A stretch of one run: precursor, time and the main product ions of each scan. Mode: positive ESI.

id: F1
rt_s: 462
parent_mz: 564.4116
peakList:
  - [55.0217, 3]
  - [88.1124, 3]
  - [120.9798, 19]
  - [173.0776, 4]
  - [175.0000, 18]
  - [273.1899, 10]
  - [361.1881, 100]
  - [547.3559, 4]
  - [547.3920, 73]
  - [547.4173, 8]
  - [547.4880, 16]

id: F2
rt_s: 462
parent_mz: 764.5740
peakList:
  - [102.1286, 19]
  - [579.5345, 21]
  - [764.5721, 100]

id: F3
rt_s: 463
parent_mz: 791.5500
peakList:
  - [87.0543, 13]
  - [87.0657, 5]
  - [129.1044, 44]
  - [184.0732, 67]
  - [185.0769, 18]
  - [685.4079, 8]
  - [685.4325, 38]
  - [791.5427, 100]

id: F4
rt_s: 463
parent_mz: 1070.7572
peakList:
  - [551.3273, 2]
  - [607.3868, 7]
  - [663.4519, 100]
  - [680.4822, 28]
  - [1070.7659, 13]

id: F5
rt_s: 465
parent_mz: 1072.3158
peakList:
  - [223.0615, 1]
  - [281.0508, 4]
  - [299.0626, 3]
  - [341.0135, 2]
  - [355.0718, 15]
  - [371.1054, 13]
  - [429.0922, 12]
  - [445.1145, 7]
  - [503.0990, 4]
  - [503.1260, 2]
  - [519.1232, 2]
  - [577.1205, 2]
  - [605.4747, 1]
  - [608.3849, 4]
  - [663.4358, 10]
  - [664.4552, 2]
  - [1037.2554, 2]
  - [1072.3042, 100]

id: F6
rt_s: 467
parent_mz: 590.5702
peakList:
  - [89.0636, 2]
  - [133.0820, 1]
  - [133.0887, 4]
  - [133.0992, 1]
  - [177.1173, 1]
  - [195.1227, 30]
  - [200.2369, 6]
  - [377.3221, 4]
  - [377.3354, 1]
  - [391.3410, 1]
  - [590.5706, 100]

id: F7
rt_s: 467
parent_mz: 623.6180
peakList:
  - [59.0635, 10]
  - [88.1149, 2]
  - [309.3339, 4]
  - [474.3814, 2]
  - [537.4287, 1]
  - [563.2925, 4]
  - [565.5674, 11]
  - [623.6238, 100]

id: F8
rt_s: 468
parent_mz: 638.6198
peakList:
  - [59.0638, 3]
  - [338.2711, 4]
  - [339.2813, 8]
  - [340.2950, 7]
  - [341.2974, 6]
  - [453.1104, 10]
  - [509.1842, 12]
  - [565.2444, 5]
  - [603.5252, 100]
  - [621.3096, 71]
  - [621.5163, 4]
  - [621.5433, 8]
  - [638.6161, 11]

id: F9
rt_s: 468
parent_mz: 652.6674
peakList:
  - [88.1142, 38]
  - [102.1308, 7]
  - [261.1057, 30]
  - [262.1167, 9]
  - [488.3712, 7]
  - [565.5764, 30]
  - [599.5640, 16]
  - [652.6593, 100]

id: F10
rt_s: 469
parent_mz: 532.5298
peakList:
  - [55.0206, 3]
  - [89.0076, 2]
  - [89.0604, 4]
  - [115.0199, 3]
  - [133.0856, 2]
  - [143.0165, 25]
  - [151.0960, 21]
  - [161.0252, 3]
  - [329.2151, 36]
  - [347.2297, 2]
  - [371.2410, 4]
  - [413.2922, 2]
  - [497.3466, 3]
  - [515.4130, 100]
  - [532.5341, 37]

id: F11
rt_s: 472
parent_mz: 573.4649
peakList:
  - [59.0637, 39]
  - [71.0881, 3]
  - [102.1300, 3]
  - [127.1106, 4]
  - [155.1479, 9]
  - [156.1453, 3]
  - [182.1932, 2]
  - [261.1130, 2]
  - [328.2572, 6]
  - [355.2854, 16]
  - [356.2844, 37]
  - [383.3203, 49]
  - [384.3191, 100]
  - [411.3321, 3]
  - [411.3496, 14]
  - [412.3487, 24]
  - [412.3746, 4]
  - [556.4258, 9]

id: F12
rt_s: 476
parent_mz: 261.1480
peakList:
  - [98.9768, 100]
  - [99.9817, 25]
  - [116.9898, 19]
  - [138.9682, 7]
  - [140.0020, 27]
  - [141.0062, 13]
  - [141.0401, 14]
  - [158.9962, 33]
  - [159.0296, 22]
  - [160.0062, 15]
  - [160.0352, 21]
  - [200.9876, 11]
  - [201.0283, 15]
  - [201.0576, 11]

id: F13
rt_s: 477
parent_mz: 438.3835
peakList:
  - [89.0619, 17]
  - [133.0846, 8]
  - [173.0420, 14]
  - [239.1461, 68]
  - [285.1623, 12]
  - [397.2865, 71]
  - [415.3049, 16]
  - [421.3515, 100]
  - [438.3772, 15]

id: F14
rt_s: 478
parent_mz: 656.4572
peakList:
  - [88.1102, 8]
  - [266.1790, 7]
  - [281.0190, 19]
  - [297.0107, 14]
  - [299.0219, 5]
  - [309.0459, 47]
  - [327.0602, 26]
  - [367.1323, 8]
  - [549.2828, 11]
  - [579.3381, 40]
  - [591.3394, 7]
  - [591.3768, 100]
  - [609.3904, 25]
  - [621.4152, 19]
  - [621.4406, 12]
  - [639.4124, 8]
  - [639.4425, 25]
  - [656.4641, 100]

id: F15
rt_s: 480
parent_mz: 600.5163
peakList:
  - [102.1281, 11]
  - [127.1138, 5]
  - [137.1298, 3]
  - [183.1741, 3]
  - [283.2651, 3]
  - [313.2825, 2]
  - [327.2515, 19]
  - [355.2794, 9]
  - [355.2891, 6]
  - [369.3583, 2]
  - [383.3134, 35]
  - [411.3506, 40]
  - [439.3772, 64]
  - [467.4082, 9]
  - [475.0164, 3]
  - [565.5289, 7]
  - [583.4453, 2]
  - [600.5150, 100]

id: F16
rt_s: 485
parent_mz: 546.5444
peakList:
  - [89.0618, 10]
  - [133.0859, 5]
  - [151.0965, 45]
  - [155.1407, 3]
  - [327.2567, 3]
  - [328.2545, 3]
  - [333.3001, 6]
  - [347.3150, 5]
  - [355.2842, 14]
  - [356.2888, 37]
  - [357.2919, 47]
  - [383.3142, 8]
  - [384.3194, 23]
  - [385.2606, 4]
  - [385.3216, 32]
  - [427.3076, 7]
  - [529.4057, 5]
  - [546.5433, 100]

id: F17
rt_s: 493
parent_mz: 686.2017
peakList:
  - [221.0822, 5]
  - [429.0852, 12]
  - [431.0727, 10]
  - [431.1072, 13]
  - [563.8193, 8]
  - [581.8433, 15]
  - [686.1992, 100]

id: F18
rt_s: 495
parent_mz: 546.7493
peakList:
  - [155.1439, 6]
  - [156.1476, 5]
  - [327.2580, 6]
  - [328.2543, 10]
  - [329.2590, 10]
  - [329.2944, 5]
  - [355.2828, 26]
  - [355.2997, 6]
  - [356.2870, 78]
  - [357.2887, 100]
  - [383.3185, 11]
  - [384.3178, 45]
  - [385.3220, 71]
  - [427.3213, 6]
  - [511.3646, 5]
  - [511.4907, 5]
  - [529.3814, 6]
  - [529.4532, 6]

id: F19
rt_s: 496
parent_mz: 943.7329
peakList:
  - [413.2654, 100]
  - [553.4581, 28]
  - [943.7378, 45]

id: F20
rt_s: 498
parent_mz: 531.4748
peakList:
  - [105.0006, 25]
  - [107.0483, 19]
  - [149.0600, 45]
  - [167.0685, 22]
  - [291.1992, 20]
  - [327.2504, 64]
  - [328.2590, 27]
  - [341.2329, 26]
  - [341.2536, 24]
  - [342.2726, 48]
  - [355.2869, 42]
  - [356.2894, 100]
  - [369.2570, 19]
  - [370.2649, 53]
  - [370.3047, 60]
  - [419.3533, 70]
  - [475.4190, 55]
  - [531.4780, 95]

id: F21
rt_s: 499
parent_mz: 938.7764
peakList:
  - [113.1336, 3]
  - [149.0236, 12]
  - [149.0600, 2]
  - [167.0339, 4]
  - [167.0699, 2]
  - [261.1475, 4]
  - [279.1591, 7]
  - [391.2841, 100]
  - [408.3073, 5]
  - [419.3527, 20]
  - [475.4152, 37]
  - [531.4048, 3]
  - [531.4767, 7]
  - [548.5024, 58]
  - [882.6144, 3]
  - [938.7712, 39]

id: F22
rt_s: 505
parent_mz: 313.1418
peakList:
  - [88.1156, 3]
  - [91.0553, 99]
  - [105.0335, 5]
  - [149.0240, 100]
  - [205.0827, 30]
  - [271.9406, 11]
  - [296.2225, 13]
  - [313.1411, 26]

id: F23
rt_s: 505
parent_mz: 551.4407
peakList:
  - [377.1622, 1]
  - [437.0360, 1]
  - [491.2700, 2]
  - [551.4351, 100]

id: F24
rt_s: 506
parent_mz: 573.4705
peakList:
  - [59.0628, 37]
  - [102.1273, 4]
  - [155.1398, 6]
  - [182.1924, 3]
  - [183.1805, 3]
  - [327.2603, 6]
  - [328.2495, 6]
  - [355.2808, 13]
  - [355.2967, 4]
  - [356.2885, 14]
  - [356.3057, 3]
  - [383.3139, 66]
  - [384.3188, 100]
  - [384.3474, 6]
  - [411.3265, 4]
  - [411.3448, 7]
  - [412.3496, 54]
  - [413.2785, 5]

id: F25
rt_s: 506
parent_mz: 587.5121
peakList:
  - [59.0620, 17]
  - [88.1127, 24]
  - [89.1169, 7]
  - [327.2497, 5]
  - [328.2590, 1]
  - [355.2738, 1]
  - [355.2953, 3]
  - [397.3070, 4]
  - [398.3458, 2]
  - [414.2663, 1]
  - [426.3701, 3]
  - [570.4180, 2]
  - [570.4399, 1]
  - [587.5143, 100]

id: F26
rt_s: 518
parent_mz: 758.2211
peakList:
  - [147.0660, 1]
  - [149.0453, 1]
  - [207.0319, 1]
  - [221.0845, 3]
  - [267.0003, 1]
  - [281.0510, 14]
  - [295.1034, 1]
  - [299.0615, 3]
  - [326.9651, 1]
  - [341.0182, 7]
  - [355.0714, 6]
  - [359.0298, 1]
  - [415.0365, 5]
  - [429.0895, 8]
  - [475.0027, 1]
  - [503.1083, 13]
  - [741.1954, 1]
  - [758.2219, 100]

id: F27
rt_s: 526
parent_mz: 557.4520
peakList:
  - [59.0627, 69]
  - [167.1604, 3]
  - [412.1518, 5]
  - [413.2700, 5]
  - [437.1996, 6]
  - [557.4502, 100]

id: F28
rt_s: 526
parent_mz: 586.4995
peakList:
  - [59.0642, 5]
  - [88.1133, 57]
  - [109.1003, 2]
  - [275.1809, 3]
  - [313.2780, 1]
  - [327.2458, 2]
  - [327.2635, 5]
  - [369.2927, 2]
  - [383.3181, 7]
  - [397.2844, 12]
  - [397.3491, 5]
  - [413.2700, 6]
  - [415.2628, 2]
  - [425.3491, 2]
  - [425.3706, 9]
  - [569.3979, 2]
  - [569.4264, 12]
  - [586.5062, 100]

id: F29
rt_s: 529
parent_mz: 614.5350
peakList:
  - [88.1128, 81]
  - [268.9820, 10]
  - [281.0125, 20]
  - [299.0702, 10]
  - [313.2665, 20]
  - [341.3061, 20]
  - [415.2447, 9]
  - [425.3640, 15]
  - [453.3930, 18]
  - [549.3274, 15]
  - [563.3455, 36]
  - [579.3643, 32]
  - [579.3885, 8]
  - [579.5325, 100]
  - [581.3403, 7]
  - [596.3992, 9]
  - [597.3818, 26]
  - [597.4713, 21]

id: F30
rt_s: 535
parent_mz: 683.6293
peakList:
  - [59.0626, 17]
  - [383.2992, 4]
  - [383.3177, 9]
  - [384.3240, 7]
  - [409.3315, 5]
  - [410.3413, 4]
  - [413.2644, 9]
  - [522.4548, 3]
  - [549.4483, 3]
  - [578.5111, 8]
  - [609.3727, 3]
  - [623.2404, 3]
  - [623.2977, 3]
  - [623.3566, 4]
  - [665.6716, 5]
  - [666.4513, 7]
  - [681.4385, 3]
  - [683.6249, 100]

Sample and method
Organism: Homo sapiens
Study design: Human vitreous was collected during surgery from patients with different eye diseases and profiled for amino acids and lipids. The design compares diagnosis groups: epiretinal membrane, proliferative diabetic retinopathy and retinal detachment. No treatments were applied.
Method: positive mode
Material: vitreous body
Clinical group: proliferative diabetic retinopathy
Title: Metabolomics Workbench ST000699 - GNPS - Human vitreous amino acid & lipid analysis
Keywords: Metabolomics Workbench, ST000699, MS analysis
